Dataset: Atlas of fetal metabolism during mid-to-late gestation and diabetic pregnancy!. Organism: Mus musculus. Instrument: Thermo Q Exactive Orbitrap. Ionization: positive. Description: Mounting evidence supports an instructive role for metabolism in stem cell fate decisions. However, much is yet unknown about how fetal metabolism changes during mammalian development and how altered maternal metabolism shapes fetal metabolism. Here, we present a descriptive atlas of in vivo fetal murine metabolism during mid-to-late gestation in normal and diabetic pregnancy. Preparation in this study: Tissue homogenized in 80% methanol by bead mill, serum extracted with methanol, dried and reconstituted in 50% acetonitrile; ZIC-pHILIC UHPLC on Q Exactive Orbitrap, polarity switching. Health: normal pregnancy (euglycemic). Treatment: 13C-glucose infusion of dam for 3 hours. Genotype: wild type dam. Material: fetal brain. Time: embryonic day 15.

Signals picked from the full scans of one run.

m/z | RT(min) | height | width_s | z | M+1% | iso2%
212.1167 | 8.64 | 3.5e4 | 59 | - | - | -
516.0615 | 8.64 | 3.1e4 | 16 | - | - | -
382.1325 | 8.64 | 3.0e4 | 16 | - | - | -
142.0140 | 8.64 | 2.8e4 | 16 | - | - | -
137.1319 | 8.64 | 1.1e4 | 28 | - | - | -
142.0456 | 8.69 | 2.1e5 | 19 | - | - | -
141.9801 | 8.69 | 1.6e5 | 16 | - | - | -
142.0197 | 8.69 | 1.4e5 | 25 | - | - | -
635.0974 | 8.69 | 1.3e5 | 12 | - | - | -
235.0914 | 8.69 | 1.2e5 | 31 | - | - | -
142.0304 | 8.69 | 1.1e5 | 22 | - | - | -
142.0333 | 8.69 | 6.6e4 | 22 | - | - | -
710.0712 | 8.69 | 6.6e4 | 22 | - | - | -
776.1159 | 8.69 | 6.2e4 | 12 | - | - | -
142.0022 | 8.69 | 5.5e4 | 16 | - | - | -
142.0374 | 8.69 | 4.2e4 | 16 | - | - | -
142.0181 | 8.69 | 4.2e4 | 34 | - | - | -
469.1038 | 8.69 | 4.0e4 | 16 | - | - | -
851.0901 | 8.69 | 3.1e4 | 19 | - | - | -
382.0658 | 8.69 | 3.1e4 | 16 | - | - | -
401.1376 | 8.69 | 3.0e4 | 16 | - | - | -
205.0215 | 8.69 | 2.3e4 | 19 | - | - | -
80.9732 | 8.69 | 2.2e4 | 41 | - | - | -
323.1797 | 8.69 | 2.1e4 | 12 | - | - | -
115.0694 | 8.69 | 2.0e4 | 47 | - | - | -
335.1019 | 8.69 | 1.9e4 | 25 | - | - | -
83.0607 | 8.69 | 1.8e4 | 127 | - | - | -
192.0027 | 8.69 | 1.6e4 | 16 | - | - | -
332.1839 | 8.69 | 1.6e4 | 167 | - | - | -
169.1327 | 8.69 | 1.5e4 | 35 | - | - | -
220.0028 | 8.74 | 1.4e5 | 34 | - | - | -
847.1183 | 8.74 | 8.9e4 | 16 | - | - | -
319.1597 | 8.74 | 8.8e4 | 16 | - | - | -
143.0230 | 8.74 | 8.0e4 | 22 | - | - | -
494.1310 | 8.74 | 6.3e4 | 19 | - | - | -
156.1277 | 8.74 | 4.8e4 | 37 | - | - | -
646.5810 | 8.74 | 4.8e4 | 12 | - | - | -
156.0232 | 8.74 | 4.5e4 | 22 | - | - | -
217.0810 | 8.74 | 2.7e4 | 60 | - | - | -
245.0887 | 8.74 | 2.0e4 | 19 | - | - | -
325.1421 | 8.74 | 1.4e4 | 28 | - | - | -
284.0409 | 8.74 | 1.3e4 | 16 | - | - | -
318.1286 | 8.74 | 1.3e4 | 59 | - | - | -
128.0703 | 8.74 | 1.3e4 | 31 | - | - | -
212.0608 | 8.80 | 2.0e5 | 156 | - | - | -
446.0446 | 8.80 | 1.3e5 | 19 | - | - | -
466.0188 | 8.80 | 8.1e4 | 19 | - | - | -
144.9816 | 8.80 | 7.6e4 | 239 | - | - | -
587.0647 | 8.80 | 7.5e4 | 16 | - | - | -
367.1631 | 8.80 | 5.6e4 | 22 | - | - | -
728.0809 | 8.80 | 4.9e4 | 12 | - | - | -
304.1599 | 8.80 | 4.6e4 | 28 | - | - | -
607.0372 | 8.80 | 4.1e4 | 16 | - | - | -
142.0350 | 8.80 | 3.6e4 | 22 | - | - | -
449.1082 | 8.80 | 3.4e4 | 37 | - | - | -
431.0892 | 8.80 | 3.2e4 | 19 | - | - | -
179.9816 | 8.80 | 2.8e4 | 28 | - | - | -
246.0480 | 8.80 | 2.6e4 | 22 | - | - | -
312.1303 | 8.80 | 2.6e4 | 22 | - | - | -
204.1335 | 8.80 | 2.2e4 | 16 | - | - | -
263.1054 | 8.80 | 2.1e4 | 44 | - | - | -
335.0622 | 8.80 | 1.9e4 | 28 | - | - | -
220.9988 | 8.80 | 1.7e4 | 19 | - | - | -
311.1707 | 8.80 | 1.6e4 | 12 | - | - | -
305.0259 | 8.85 | 2.0e5 | 22 | - | - | -
343.0107 | 8.85 | 8.4e4 | 25 | - | - | -
250.0498 | 8.85 | 8.2e4 | 44 | - | - | -
157.0734 | 8.85 | 7.9e4 | 44 | - | - | -
156.0551 | 8.85 | 7.8e4 | 25 | - | - | -
519.1766 | 8.85 | 7.2e4 | 56 | 1 | 28 | -
232.1395 | 8.85 | 6.5e4 | 19 | - | - | -
205.0342 | 8.85 | 6.2e4 | 31 | - | - | -
290.1444 | 8.85 | 4.1e4 | 16 | - | - | -
327.0068 | 8.85 | 3.4e4 | 136 | - | - | -
409.1204 | 8.85 | 3.0e4 | 16 | - | - | -
349.0529 | 8.85 | 2.8e4 | 19 | - | - | -
305.1076 | 8.85 | 2.6e4 | 19 | - | - | -
423.1810 | 8.85 | 2.5e4 | 97 | - | - | -
185.9895 | 8.85 | 1.8e4 | 19 | - | - | -
116.1068 | 8.85 | 1.4e4 | 28 | - | - | -
663.0575 | 8.90 | 9.2e4 | 13 | - | - | -
141.9825 | 8.90 | 6.7e4 | 28 | - | - | -
262.1380 | 8.90 | 4.6e4 | 19 | - | - | -
233.1487 | 8.90 | 4.5e4 | 19 | - | - | -
545.9847 | 8.90 | 4.3e4 | 12 | - | - | -
219.1330 | 8.90 | 2.8e4 | 25 | - | - | -
120.9659 | 8.90 | 1.3e4 | 22 | - | - | -
335.0721 | 8.95 | 1.4e5 | 19 | - | - | -
221.0760 | 8.95 | 8.8e4 | 28 | - | - | -
247.1390 | 8.95 | 5.1e4 | 19 | - | - | -
156.0253 | 8.95 | 4.8e4 | 34 | - | - | -
422.9766 | 8.95 | 4.6e4 | 15 | - | - | -
171.0871 | 8.95 | 2.7e4 | 53 | - | - | -
403.0023 | 8.95 | 2.5e4 | 12 | - | - | -
136.0964 | 8.95 | 1.7e4 | 25 | - | - | -
233.1122 | 9.00 | 8.1e4 | 19 | - | - | -
248.0866 | 9.00 | 6.2e4 | 22 | - | - | -
88.1123 | 9.00 | 5.6e4 | 25 | - | - | -
214.0137 | 9.00 | 4.3e4 | 28 | - | - | -
308.0718 | 9.00 | 4.3e4 | 37 | - | - | -
543.0726 | 9.00 | 3.9e4 | 15 | - | - | -
476.0910 | 9.00 | 3.2e4 | 12 | - | - | -
639.1222 | 9.00 | 2.9e4 | 25 | - | - | -
617.9461 | 9.00 | 2.8e4 | 41 | - | - | -
209.0584 | 9.00 | 2.7e4 | 28 | - | - | -
329.1552 | 9.00 | 2.4e4 | 12 | - | - | -
141.1129 | 9.00 | 2.3e4 | 799 | - | - | -
193.1328 | 9.00 | 2.3e4 | 196 | - | - | -
522.2007 | 9.00 | 2.1e4 | 19 | - | - | -
189.1127 | 9.00 | 1.8e4 | 114 | - | - | -
165.1129 | 9.00 | 1.8e4 | 263 | - | - | -
111.0746 | 9.00 | 1.5e4 | 25 | - | - | -
149.0633 | 9.06 | 2.2e5 | 25 | - | - | -
324.0575 | 9.06 | 1.8e5 | 22 | - | - | -
588.0840 | 9.06 | 1.8e5 | 15 | - | - | -
205.0811 | 9.06 | 1.8e5 | 19 | - | - | -
184.1013 | 9.06 | 1.5e5 | 37 | - | - | -
402.0543 | 9.06 | 1.5e5 | 19 | 1 | 32 | 26
389.1301 | 9.06 | 1.4e5 | 19 | - | - | -
212.1758 | 9.06 | 1.4e5 | 15 | - | - | -
133.0604 | 9.06 | 8.2e4 | 31 | - | - | -
188.1751 | 9.06 | 7.2e4 | 139 | - | - | -
299.9685 | 9.06 | 6.0e4 | 15 | - | - | -
156.0986 | 9.06 | 5.9e4 | 37 | - | - | -
203.1288 | 9.06 | 5.5e4 | 12 | - | - | -
330.0728 | 9.06 | 4.8e4 | 31 | - | - | -
184.0376 | 9.06 | 4.6e4 | 22 | - | - | -
106.0499 | 9.06 | 3.8e4 | 22 | - | - | -
405.0640 | 9.06 | 3.5e4 | 19 | - | - | -
304.0779 | 9.06 | 3.4e4 | 25 | - | - | -
686.0604 | 9.06 | 3.2e4 | 15 | - | - | -
168.0683 | 9.06 | 3.1e4 | 133 | - | - | -
190.1179 | 9.06 | 3.1e4 | 15 | - | - | -
379.9344 | 9.06 | 3.0e4 | 15 | - | - | -
179.0479 | 9.06 | 3.0e4 | 37 | - | - | -
408.0740 | 9.06 | 3.0e4 | 19 | - | - | -
176.0911 | 9.06 | 2.8e4 | 95 | - | - | -
152.0734 | 9.06 | 2.7e4 | 25 | - | - | -
301.0689 | 9.06 | 2.6e4 | 25 | - | - | -
261.9840 | 9.06 | 2.5e4 | 22 | - | - | -
380.1564 | 9.06 | 2.1e4 | 28 | - | - | -
285.0919 | 9.06 | 2.1e4 | 25 | - | - | -
261.0551 | 9.06 | 2.1e4 | 41 | - | - | -
166.0857 | 9.06 | 2.1e4 | 53 | - | - | -
164.0547 | 9.06 | 2.0e4 | 16 | - | - | -
424.0372 | 9.06 | 1.8e4 | 44 | - | - | -
84.0439 | 9.06 | 1.8e4 | 25 | - | - | -
284.1325 | 9.06 | 1.7e4 | 31 | - | - | -
77.0217 | 9.06 | 1.3e4 | 22 | - | - | -
238.0912 | 9.06 | 1.2e4 | 28 | - | - | -
190.1067 | 9.10 | 2.1e5 | 363 | 1 | 10 | -
279.0463 | 9.10 | 1.3e5 | 12 | - | - | -
194.1169 | 9.10 | 1.2e5 | 409 | - | - | -
134.0444 | 9.10 | 1.1e5 | 22 | - | - | -
213.0934 | 9.10 | 1.0e5 | 109 | - | - | -
151.0700 | 9.10 | 6.9e4 | 25 | - | - | -
132.1015 | 9.10 | 4.9e4 | 133 | - | - | -
333.0848 | 9.10 | 4.9e4 | 31 | - | - | -
308.1498 | 9.10 | 4.6e4 | 37 | - | - | -
285.1196 | 9.10 | 4.5e4 | 19 | - | - | -
152.0701 | 9.10 | 4.4e4 | 19 | - | - | -
562.1525 | 9.10 | 4.3e4 | 16 | - | - | -
112.0505 | 9.10 | 3.8e4 | 25 | - | - | -
386.1446 | 9.10 | 3.5e4 | 16 | - | - | -
122.0810 | 9.10 | 3.5e4 | 111 | - | - | -
469.0475 | 9.10 | 3.3e4 | 19 | - | - | -
618.0711 | 9.10 | 3.3e4 | 41 | - | - | -
249.0455 | 9.10 | 3.2e4 | 22 | - | - | -
142.0858 | 9.10 | 3.1e4 | 343 | - | - | -
308.0341 | 9.10 | 3.0e4 | 53 | - | - | -
545.0419 | 9.10 | 2.6e4 | 12 | - | - | -
391.0999 | 9.10 | 2.3e4 | 12 | - | - | -
276.0733 | 9.10 | 2.1e4 | 25 | - | - | -
247.0467 | 9.10 | 2.0e4 | 15 | - | - | -
76.0212 | 9.10 | 2.0e4 | 22 | - | - | -
302.0699 | 9.10 | 1.9e4 | 19 | - | - | -
457.9241 | 9.10 | 1.9e4 | 15 | - | - | -
182.0807 | 9.10 | 1.5e4 | 19 | - | - | -
394.1876 | 9.10 | 1.4e4 | 92 | - | - | -
225.0150 | 9.10 | 1.4e4 | 16 | - | - | -
278.0623 | 9.16 | 1.6e5 | 25 | 1 | 29 | 28
212.0859 | 9.16 | 1.6e5 | 105 | - | - | -
198.0755 | 9.16 | 1.2e5 | 19 | - | - | -
283.0177 | 9.16 | 1.2e5 | 22 | - | - | -
203.0818 | 9.16 | 6.7e4 | 22 | - | - | -
203.0418 | 9.16 | 5.8e4 | 16 | - | - | -
203.0189 | 9.16 | 5.6e4 | 19 | - | - | -
244.0287 | 9.16 | 5.5e4 | 25 | - | - | -
284.0211 | 9.16 | 4.8e4 | 19 | - | - | -
228.1222 | 9.16 | 4.7e4 | 95 | - | - | -
279.6848 | 9.16 | 4.5e4 | 25 | 2 | 39 | -
245.0322 | 9.16 | 4.4e4 | 22 | - | - | -
176.9609 | 9.16 | 4.3e4 | 31 | - | - | -
156.0526 | 9.16 | 4.0e4 | 19 | - | - | -
284.0823 | 9.16 | 3.9e4 | 22 | - | - | -
432.0645 | 9.16 | 3.8e4 | 13 | - | - | -
285.0242 | 9.16 | 3.8e4 | 19 | - | - | -
109.0760 | 9.16 | 3.8e4 | 28 | - | - | -
308.1449 | 9.16 | 3.7e4 | 28 | - | - | -
74.0605 | 9.16 | 3.3e4 | 142 | - | - | -
281.0286 | 9.16 | 3.3e4 | 16 | - | - | -
220.0571 | 9.16 | 3.0e4 | 13 | - | - | -
290.1697 | 9.16 | 2.7e4 | 16 | - | - | -
304.0586 | 9.16 | 2.7e4 | 13 | - | - | -
289.0375 | 9.16 | 2.6e4 | 16 | - | - | -
244.1168 | 9.16 | 2.6e4 | 82 | - | - | -
256.9265 | 9.16 | 2.3e4 | 19 | - | - | -
260.0433 | 9.16 | 2.0e4 | 19 | - | - | -
247.0388 | 9.16 | 2.0e4 | 16 | - | - | -
198.1117 | 9.16 | 1.7e4 | 80 | - | - | -
89.0712 | 9.16 | 1.7e4 | 86 | - | - | -
233.0579 | 9.16 | 1.6e4 | 37 | - | - | -
313.1218 | 9.21 | 2.0e5 | 16 | - | - | -
212.0581 | 9.21 | 1.7e5 | 28 | - | - | -
273.0357 | 9.21 | 1.4e5 | 19 | - | - | -
262.0393 | 9.21 | 1.0e5 | 19 | - | - | -
314.1253 | 9.21 | 9.6e4 | 16 | - | - | -
282.0992 | 9.21 | 9.3e4 | 25 | - | - | -
264.0461 | 9.21 | 9.2e4 | 19 | - | - | -
318.1386 | 9.21 | 9.0e4 | 16 | 1 | 32 | -
317.1354 | 9.21 | 8.8e4 | 16 | - | - | -
308.0745 | 9.21 | 7.7e4 | 22 | - | - | -
274.0390 | 9.21 | 7.6e4 | 19 | - | - | -
263.0426 | 9.21 | 7.3e4 | 19 | - | - | -
275.0425 | 9.21 | 7.3e4 | 19 | - | - | -
204.0607 | 9.21 | 6.7e4 | 19 | - | - | -
267.0558 | 9.21 | 6.6e4 | 19 | - | - | -
315.1283 | 9.21 | 5.9e4 | 16 | - | - | -
227.2219 | 9.21 | 5.5e4 | 31 | - | - | -
277.0493 | 9.21 | 4.8e4 | 19 | - | - | -
246.0354 | 9.21 | 4.7e4 | 25 | - | - | -
281.0724 | 9.21 | 4.6e4 | 22 | - | - | -
315.0346 | 9.21 | 4.3e4 | 13 | - | - | -
286.0278 | 9.21 | 4.2e4 | 19 | - | - | -
314.0313 | 9.21 | 4.2e4 | 16 | - | - | -
237.0148 | 9.21 | 4.1e4 | 19 | - | - | -
212.1108 | 9.21 | 4.0e4 | 82 | - | - | -
261.1195 | 9.21 | 4.0e4 | 50 | - | - | -
220.0078 | 9.21 | 3.9e4 | 16 | - | - | -
265.0494 | 9.21 | 3.6e4 | 16 | - | - | -
221.0109 | 9.21 | 3.0e4 | 19 | - | - | -
222.0143 | 9.21 | 2.9e4 | 19 | - | - | -
238.0182 | 9.21 | 2.9e4 | 13 | - | - | -
433.0679 | 9.21 | 2.7e4 | 13 | - | - | -
329.0033 | 9.21 | 2.7e4 | 121 | - | - | -
484.1142 | 9.21 | 2.5e4 | 16 | - | - | -
239.0215 | 9.21 | 2.5e4 | 13 | - | - | -
212.0696 | 9.21 | 2.4e4 | 56 | - | - | -
282.0757 | 9.21 | 2.3e4 | 16 | - | - | -
434.0714 | 9.21 | 2.3e4 | 13 | - | - | -
219.0968 | 9.21 | 2.0e4 | 13 | - | - | -
266.0523 | 9.21 | 2.0e4 | 13 | - | - | -
188.0311 | 9.21 | 1.9e4 | 16 | - | - | -
291.0650 | 9.21 | 1.7e4 | 13 | - | - | -
104.0428 | 9.21 | 1.5e4 | 129 | - | - | -
150.0578 | 9.21 | 1.5e4 | 37 | - | - | -
210.0603 | 9.21 | 1.4e4 | 22 | - | - | -
212.0110 | 9.26 | 1.0e5 | 28 | - | - | -
276.0458 | 9.26 | 6.3e4 | 19 | - | - | -
219.0045 | 9.26 | 6.2e4 | 19 | - | - | -
313.0278 | 9.26 | 6.0e4 | 19 | - | - | -
171.0046 | 9.26 | 5.9e4 | 22 | - | - | -
291.0461 | 9.26 | 5.3e4 | 19 | - | - | -
347.1656 | 9.26 | 3.7e4 | 19 | - | - | -
309.0757 | 9.26 | 3.4e4 | 16 | - | - | -
321.0565 | 9.26 | 3.0e4 | 22 | - | - | -
618.1969 | 9.26 | 2.6e4 | 22 | - | - | -
332.0524 | 9.26 | 2.1e4 | 25 | - | - | -
290.0624 | 9.26 | 2.1e4 | 16 | - | - | -
292.0498 | 9.26 | 2.1e4 | 13 | - | - | -
293.0527 | 9.26 | 2.0e4 | 13 | - | - | -
278.9085 | 9.26 | 2.0e4 | 13 | - | - | -
398.9920 | 9.26 | 1.9e4 | 22 | - | - | -
408.1049 | 9.26 | 1.8e4 | 13 | - | - | -
243.1362 | 9.26 | 1.6e4 | 50 | - | - | -
296.0964 | 9.26 | 1.5e4 | 13 | - | - | -
212.1027 | 9.31 | 1.3e5 | 120 | - | - | -
231.0101 | 9.31 | 1.3e5 | 22 | - | - | -
292.1319 | 9.31 | 1.2e5 | 16 | - | - | -
293.1353 | 9.31 | 6.5e4 | 16 | - | - | -
303.0461 | 9.31 | 5.1e4 | 22 | - | - | -
246.9840 | 9.31 | 3.1e4 | 19 | - | - | -
346.1229 | 9.31 | 2.8e4 | 22 | - | - | -
240.9242 | 9.31 | 2.3e4 | 16 | - | - | -
218.1238 | 9.31 | 1.9e4 | 19 | - | - | -
166.0969 | 9.31 | 1.4e4 | 256 | - | - | -
333.0581 | 9.37 | 7.8e4 | 19 | - | - | -
226.0549 | 9.37 | 7.7e4 | 35 | - | - | -
316.0312 | 9.37 | 5.3e4 | 19 | - | - | -
428.0776 | 9.37 | 3.9e4 | 16 | - | - | -
319.1596 | 9.37 | 3.6e4 | 19 | - | - | -
198.0268 | 9.37 | 3.5e4 | 12 | - | - | -
665.0360 | 9.37 | 2.9e4 | 16 | - | - | -
708.0779 | 9.37 | 2.6e4 | 12 | - | - | -
502.9837 | 9.37 | 2.2e4 | 12 | - | - | -
338.0136 | 9.37 | 1.8e4 | 12 | - | - | -
161.1278 | 9.37 | 1.6e4 | 38 | - | - | -
587.0962 | 9.42 | 2.2e5 | 19 | 1 | 53 | -
427.0933 | 9.42 | 1.7e5 | 19 | 1 | 18 | -
590.1064 | 9.42 | 1.4e5 | 19 | - | - | -
212.1770 | 9.42 | 1.3e5 | 41 | - | - | -
309.1641 | 9.42 | 1.2e5 | 25 | 1 | 29 | 16
337.1700 | 9.42 | 1.1e5 | 19 | 1 | 31 | 19
589.1029 | 9.42 | 7.6e4 | 19 | - | - | -
589.0418 | 9.42 | 7.0e4 | 16 | 1 | 50 | -
228.1949 | 9.42 | 6.4e4 | 530 | - | - | -
343.1904 | 9.42 | 5.2e4 | 22 | - | - | -
315.1842 | 9.42 | 5.0e4 | 19 | - | - | -
205.1176 | 9.42 | 3.2e4 | 19 | - | - | -
145.1331 | 9.42 | 3.0e4 | 25 | - | - | -
567.0596 | 9.42 | 2.5e4 | 12 | - | - | -
366.0947 | 9.42 | 2.1e4 | 12 | - | - | -
295.1486 | 9.42 | 1.9e4 | 50 | - | - | -
139.0498 | 9.42 | 1.4e4 | 82 | - | - | -
97.0278 | 9.42 | 1.0e4 | 16 | - | - | -
354.2831 | 9.42 | 9.1e3 | 12 | - | - | -
596.1843 | 9.47 | 3.3e4 | 28 | - | - | -
90.0916 | 9.47 | 3.2e4 | 122 | - | - | -
710.0335 | 9.47 | 2.7e4 | 12 | - | - | -
214.9701 | 9.47 | 2.3e4 | 48 | - | - | -
595.9329 | 9.47 | 1.7e4 | 74 | - | - | -
312.1743 | 9.47 | 1.5e4 | 16 | - | - | -
684.2527 | 9.47 | 1.5e4 | 16 | - | - | -
596.3098 | 9.47 | 1.4e4 | 54 | - | - | -
235.1682 | 9.47 | 1.2e4 | 19 | - | - | -
205.1540 | 9.52 | 2.1e5 | 25 | 1 | 11 | -
260.0519 | 9.52 | 1.1e5 | 22 | - | - | -
529.9852 | 9.52 | 7.5e4 | 31 | - | - | -
649.0194 | 9.52 | 4.4e4 | 22 | - | - | -
681.0671 | 9.52 | 3.1e4 | 22 | - | - | -
681.2087 | 9.52 | 3.1e4 | 22 | - | - | -
605.9769 | 9.52 | 3.1e4 | 22 | - | - | -
538.0812 | 9.52 | 3.0e4 | 16 | - | - | -
725.9224 | 9.52 | 2.9e4 | 25 | - | - | -
289.1130 | 9.52 | 2.5e4 | 44 | - | - | -
246.1326 | 9.52 | 2.4e4 | 172 | - | - | -
318.1758 | 9.52 | 1.9e4 | 16 | - | - | -
226.1066 | 9.52 | 9.9e3 | 16 | - | - | -
212.0839 | 9.58 | 1.9e5 | 130 | - | - | -
139.0174 | 9.58 | 1.7e5 | 45 | - | - | -
546.9967 | 9.58 | 1.0e5 | 22 | 1 | 24 | 16
327.5950 | 9.58 | 9.7e4 | 16 | 2 | 31 | -
136.0613 | 9.58 | 8.2e4 | 129 | - | - | -
364.0634 | 9.58 | 8.1e4 | 22 | - | - | -
710.0751 | 9.58 | 7.3e4 | 48 | - | - | -
212.0724 | 9.58 | 6.3e4 | 38 | - | - | -
348.0685 | 9.58 | 6.1e4 | 25 | - | - | -
621.5669 | 9.58 | 6.0e4 | 28 | - | - | -
212.1181 | 9.58 | 5.6e4 | 48 | - | - | -
180.0438 | 9.58 | 5.6e4 | 41 | - | - | -
313.1741 | 9.58 | 4.1e4 | 356 | - | - | -
828.2536 | 9.58 | 2.9e4 | 55 | - | - | -
135.0477 | 9.58 | 2.6e4 | 22 | - | - | -
596.0587 | 9.58 | 2.4e4 | 48 | - | - | -
567.9673 | 9.58 | 2.4e4 | 28 | - | - | -
710.5039 | 9.58 | 2.2e4 | 61 | - | - | -
680.9229 | 9.58 | 2.1e4 | 54 | - | - | -
157.0279 | 9.58 | 1.3e4 | 35 | - | - | -
643.9242 | 9.58 | 1.2e4 | 19 | - | - | -
277.1982 | 9.58 | 1.0e4 | 22 | - | - | -
243.0255 | 9.63 | 1.5e5 | 25 | - | - | -
319.1121 | 9.63 | 1.4e5 | 16 | - | - | -
256.1644 | 9.63 | 1.2e5 | 594 | - | - | -
178.0533 | 9.63 | 1.1e5 | 19 | - | - | -
627.9462 | 9.63 | 8.3e4 | 28 | 1 | 23 | -
621.4422 | 9.63 | 7.4e4 | 38 | - | - | -
709.9318 | 9.63 | 7.0e4 | 58 | - | - | -
179.0568 | 9.63 | 7.0e4 | 16 | - | - | -
621.1914 | 9.63 | 5.7e4 | 38 | - | - | -
586.9736 | 9.63 | 5.2e4 | 28 | - | - | -
97.9914 | 9.63 | 4.3e4 | 518 | - | - | -
212.1357 | 9.63 | 4.2e4 | 38 | - | - | -
750.0664 | 9.63 | 4.1e4 | 22 | - | - | -
274.0132 | 9.63 | 3.4e4 | 16 | - | - | -
710.3608 | 9.63 | 3.3e4 | 48 | - | - | -
513.0177 | 9.63 | 3.1e4 | 22 | - | - | -
180.0600 | 9.63 | 2.6e4 | 16 | - | - | -
417.1597 | 9.63 | 2.4e4 | 16 | - | - | -
621.0655 | 9.63 | 2.2e4 | 58 | - | - | -
212.0489 | 9.63 | 2.1e4 | 28 | - | - | -
589.0071 | 9.63 | 2.1e4 | 19 | - | - | -
719.0881 | 9.63 | 2.1e4 | 25 | - | - | -
545.9463 | 9.63 | 1.9e4 | 19 | - | - | -
247.0390 | 9.63 | 1.7e4 | 13 | - | - | -
258.6617 | 9.63 | 1.6e4 | 22 | - | - | -
290.0713 | 9.63 | 1.3e4 | 19 | - | - | -
189.1226 | 9.63 | 1.1e4 | 28 | - | - | -
168.0649 | 9.63 | 1.0e4 | 25 | - | - | -
99.0554 | 9.63 | 8.9e3 | 28 | - | - | -
225.0150 | 9.68 | 1.6e5 | 19 | - | - | -
281.0724 | 9.68 | 1.5e5 | 19 | - | - | -
284.0824 | 9.68 | 1.3e5 | 19 | - | - | -
264.0461 | 9.68 | 9.3e4 | 19 | - | - | -
283.0177 | 9.68 | 8.6e4 | 25 | - | - | -
267.0558 | 9.68 | 7.2e4 | 19 | - | - | -
621.3164 | 9.68 | 6.3e4 | 45 | 2 | 43 | -
282.0758 | 9.68 | 6.0e4 | 19 | - | - | -
212.1147 | 9.68 | 5.7e4 | 51 | - | - | -
226.0181 | 9.68 | 5.6e4 | 19 | - | - | -
212.0530 | 9.68 | 5.2e4 | 45 | - | - | -
